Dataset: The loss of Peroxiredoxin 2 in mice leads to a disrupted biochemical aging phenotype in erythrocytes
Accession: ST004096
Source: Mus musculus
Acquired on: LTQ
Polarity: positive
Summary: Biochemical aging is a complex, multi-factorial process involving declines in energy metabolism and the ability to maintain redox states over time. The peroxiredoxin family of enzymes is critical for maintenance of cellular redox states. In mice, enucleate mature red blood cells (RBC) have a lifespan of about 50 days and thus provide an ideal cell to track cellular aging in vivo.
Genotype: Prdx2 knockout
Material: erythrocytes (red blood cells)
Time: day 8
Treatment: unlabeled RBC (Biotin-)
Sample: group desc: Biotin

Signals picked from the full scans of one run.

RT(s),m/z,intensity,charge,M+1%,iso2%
352,249.1,1.7e4,-,-,-
352,288.1,1.6e4,-,-,-
352,872.6,1.6e4,-,-,-
352,651.5,1.5e4,-,-,-
352,539.4,1.3e4,-,-,-
352,145.1,1.2e4,-,-,-
352,844.5,7.5e4,1,56,-
352,794.6,4.9e4,-,-,-
352,601.2,4.1e4,-,-,-
352,366.2,3.1e4,-,-,-
352,786.5,3.0e4,-,-,-
352,388.3,3.0e4,-,-,-
352,853.3,3.0e4,-,-,-
352,179.2,2.8e4,-,-,-
352,515.5,2.5e4,-,-,-
352,888.4,2.3e4,-,-,-
352,603.4,2.3e4,-,-,-
352,904.7,2.1e4,-,-,-
352,819.3,2.0e4,-,-,-
352,554.1,1.9e4,-,-,-
352,286.2,1.8e4,-,-,-
352,855.5,1.8e4,-,-,-
352,225.2,1.7e4,-,-,-
352,612.1,1.7e4,-,-,-
352,336.2,1.6e4,-,-,-
352,738.4,1.6e4,-,-,-
352,556.3,1.6e4,-,-,-
352,638.8,1.4e4,-,-,-
352,348.3,1.4e4,-,-,-
352,118.2,1.3e4,-,-,-
352,843.4,1.2e4,-,-,-
352,521.2,1.1e4,-,-,-
353,808.3,7.7e4,-,-,-
353,433.3,5.3e4,-,-,-
353,194.9,5.3e4,-,-,-
353,447.2,4.7e4,-,-,-
353,898.3,4.5e4,-,-,-
353,425.5,4.5e4,-,-,-
353,697.5,3.9e4,-,-,-
353,579.5,3.6e4,-,-,-
